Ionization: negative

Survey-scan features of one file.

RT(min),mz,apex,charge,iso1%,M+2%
14.41,125.896,1.1e1,-,-,-
14.43,125.928,2.7e1,-,-,-
14.43,168.839,2.0e1,-,-,-
14.43,183.004,9.1e0,-,-,-
14.43,123.898,7.1e0,-,-,-
14.44,159.868,1.0e1,-,-,-
14.45,707.465,2.4e1,-,-,-
14.45,274.788,1.1e1,-,-,-
14.47,168.834,2.1e1,-,-,-
14.48,353.199,1.7e1,-,-,-
14.49,137.010,2.1e1,-,-,-
14.49,114.933,2.0e1,-,-,-
14.49,125.925,2.3e1,-,-,-
14.49,216.850,2.1e1,-,-,-
14.49,743.481,1.9e1,-,-,-
14.49,123.904,1.0e1,-,-,-
14.50,161.872,7.1e0,-,-,-
14.51,200.854,2.7e1,-,-,-
14.51,263.170,9.1e0,-,-,-
14.53,136.887,2.7e1,-,-,-
14.54,485.274,2.9e1,-,-,-
14.55,172.828,2.4e1,-,-,-
14.55,102.935,2.1e1,-,-,-
14.56,101.929,1.8e1,-,-,-
14.56,173.893,7.1e0,-,-,-
14.57,216.843,1.4e1,-,-,-
14.59,200.858,2.3e1,-,-,-
14.59,114.938,2.1e1,-,-,-
14.59,719.507,5.1e0,-,-,-
14.60,421.214,2.1e1,-,-,-
14.60,713.166,1.7e1,-,-,-
14.60,170.835,2.2e1,-,-,-
14.60,153.872,7.5e0,-,-,-
14.61,200.852,2.8e1,-,-,-
14.63,195.814,7.3e0,-,-,-
14.64,655.406,3.0e1,-,-,-
14.64,293.176,2.1e1,-,-,-
14.65,162.835,1.0e1,-,-,-
14.66,168.837,1.4e1,-,-,-
14.67,486.279,8.1e0,-,-,-
14.69,409.234,2.3e1,-,-,-
14.69,113.927,1.9e1,-,-,-
14.69,683.447,1.5e1,-,-,-
14.69,637.120,1.0e1,-,-,-
14.69,308.746,1.0e1,-,-,-
14.70,102.928,1.3e1,-,-,-
14.71,172.828,2.1e1,-,-,-
14.71,485.279,2.9e1,-,-,-
14.71,744.489,1.0e1,-,-,-
14.72,707.446,2.9e1,-,-,-
14.72,925.238,1.3e1,-,-,-
14.72,118.899,1.1e1,-,-,-
14.72,138.887,6.1e0,-,-,-
14.73,104.925,5.1e0,-,-,-
14.74,145.921,5.1e0,-,-,-
14.76,164.832,5.1e0,-,-,-
14.77,421.223,2.1e1,-,-,-
14.77,112.979,1.8e1,-,-,-
14.77,406.263,1.4e1,-,-,-
14.79,113.928,1.6e1,-,-,-
14.79,683.425,1.2e1,-,-,-
14.79,135.892,1.1e1,-,-,-
14.81,174.866,2.7e1,-,-,-
14.81,170.828,2.2e1,-,-,-
14.82,125.898,1.3e1,-,-,-
14.83,713.184,1.7e1,-,-,-
14.85,113.924,1.7e1,-,-,-
14.86,168.835,1.4e1,-,-,-
14.86,182.863,7.1e0,-,-,-
14.87,637.147,9.1e0,-,-,-
14.87,293.179,3.3e1,-,-,-
14.87,161.863,7.1e0,-,-,-
14.88,118.898,8.0e0,-,-,-
14.89,681.445,1.6e1,-,-,-
14.89,684.466,1.2e1,-,-,-
14.89,123.904,1.0e1,-,-,-
14.89,241.791,8.1e0,-,-,-
14.89,292.758,7.1e0,-,-,-
14.92,170.835,1.9e1,-,-,-
14.92,743.472,1.9e1,-,-,-
14.92,308.739,1.3e1,-,-,-
14.92,195.812,1.0e1,-,-,-
14.93,486.279,1.3e1,-,-,-
14.93,208.822,1.9e1,-,-,-
14.93,172.831,1.8e1,-,-,-
14.93,709.484,1.4e1,-,-,-
14.93,241.804,6.1e0,-,-,-
14.94,293.172,3.5e1,-,-,-
14.96,184.859,1.1e1,-,-,-
14.98,118.931,1.3e1,-,-,-
14.98,197.800,9.1e0,-,-,-
14.98,120.894,6.1e0,-,-,-
14.98,708.463,1.9e1,-,-,-
14.98,341.720,7.1e0,-,-,-
14.98,294.177,7.1e0,-,-,-
15.00,714.165,1.1e1,-,-,-
15.01,465.339,8.1e0,-,-,-
15.02,274.787,1.8e1,-,-,-
15.03,183.858,1.7e1,-,-,-
15.04,138.889,1.1e1,-,-,-
15.04,201.849,1.9e1,-,-,-
15.04,683.453,1.8e1,-,-,-
15.04,263.161,1.2e1,-,-,-
15.05,125.930,3.2e1,-,-,-
15.05,174.865,2.7e1,-,-,-
15.05,118.927,1.9e1,-,-,-
15.05,123.899,1.2e1,-,-,-
15.08,309.744,8.1e0,-,-,-
15.09,112.983,2.4e1,-,-,-
15.09,170.829,1.2e1,-,-,-
15.09,278.779,9.1e0,-,-,-
15.09,494.089,8.5e0,-,-,-
15.10,176.860,1.3e1,-,-,-
15.10,339.200,1.2e1,-,-,-
15.11,406.261,2.1e1,-,-,-
15.11,283.783,1.2e1,-,-,-
15.11,433.335,1.1e1,-,-,-
15.13,421.224,2.1e1,-,-,-
15.13,383.694,1.1e1,-,-,-
15.13,704.486,6.1e0,-,-,-
15.14,682.426,1.3e1,-,-,-
15.14,118.900,1.1e1,-,-,-
15.14,197.806,7.7e0,-,-,-
15.15,276.784,1.5e1,-,-,-
15.15,925.218,1.5e1,-,-,-
15.15,274.788,3.0e1,-,-,-
15.16,101.930,3.1e1,-,-,-
15.16,118.928,2.2e1,-,-,-
15.16,272.785,2.0e1,-,-,-
15.18,112.981,2.3e1,-,-,-
15.18,210.819,1.9e1,-,-,-
15.19,113.926,2.7e1,-,-,-
15.20,341.714,1.5e1,-,-,-
15.20,172.830,1.1e1,-,-,-
15.20,691.493,9.1e0,-,-,-
15.20,325.182,3.4e1,-,-,-
15.20,485.272,3.0e1,-,-,-
15.20,208.820,2.7e1,-,-,-
15.20,234.817,1.8e1,-,-,-
15.21,135.897,1.3e1,-,-,-
15.22,102.933,1.8e1,-,-,-
15.22,217.852,1.8e1,-,-,-
15.22,641.411,8.3e0,-,-,-
15.23,118.924,2.7e1,-,-,-
15.23,310.749,1.5e1,-,-,-
15.24,396.263,1.4e1,-,-,-
15.24,173.868,8.4e0,-,-,-
15.24,666.051,8.1e0,-,-,-
15.25,263.160,1.2e1,-,-,-
15.25,585.350,1.5e1,-,-,-
15.25,465.318,1.3e1,-,-,-
15.25,127.929,8.1e0,-,-,-
15.26,299.780,1.5e1,-,-,-
15.28,306.745,1.1e1,-,-,-
15.28,167.859,9.9e0,-,-,-
15.30,708.473,2.4e1,-,-,-
15.30,145.920,1.6e1,-,-,-
15.30,190.857,9.4e0,-,-,-
15.31,308.750,2.4e1,-,-,-
15.31,272.790,1.9e1,-,-,-
15.31,421.230,1.7e1,-,-,-
15.32,637.131,1.2e1,-,-,-
15.34,713.179,2.4e1,-,-,-
15.35,118.897,1.2e1,-,-,-
15.35,711.476,8.1e0,-,-,-
15.36,263.161,1.8e1,-,-,-
15.36,210.823,1.7e1,-,-,-
15.36,375.704,1.3e1,-,-,-
15.36,174.863,2.7e1,-,-,-
15.36,465.299,1.2e1,-,-,-
15.36,408.667,1.1e1,-,-,-
15.39,714.162,1.6e1,-,-,-
15.40,112.981,3.1e1,-,-,-
15.40,184.866,2.0e1,-,-,-
15.41,125.895,1.1e1,-,-,-
15.42,476.189,1.1e1,-,-,-
15.42,236.812,8.1e0,-,-,-
15.42,184.862,2.0e1,-,-,-
15.42,218.829,1.0e1,-,-,-
15.44,183.855,1.8e1,-,-,-
15.44,214.860,1.3e1,-,-,-
15.44,494.094,8.1e0,-,-,-
15.46,485.277,3.4e1,-,-,-
15.47,308.745,2.8e1,-,-,-
15.47,294.175,9.8e0,-,-,-
15.47,416.709,1.0e1,-,-,-
15.47,118.897,1.0e1,-,-,-
15.47,300.781,7.1e0,-,-,-
15.48,283.778,1.7e1,-,-,-
15.48,339.194,1.1e1,-,-,-
15.49,290.778,1.7e1,-,-,-
15.50,406.267,2.9e1,-,-,-
15.50,274.791,2.7e1,-,-,-
15.50,174.861,2.6e1,-,-,-
15.50,201.852,2.4e1,-,-,-
15.50,208.823,2.3e1,-,-,-
15.50,137.005,5.1e0,-,-,-
15.52,145.927,9.1e0,-,-,-
15.53,276.790,1.8e1,-,-,-
15.53,160.919,1.1e1,-,-,-
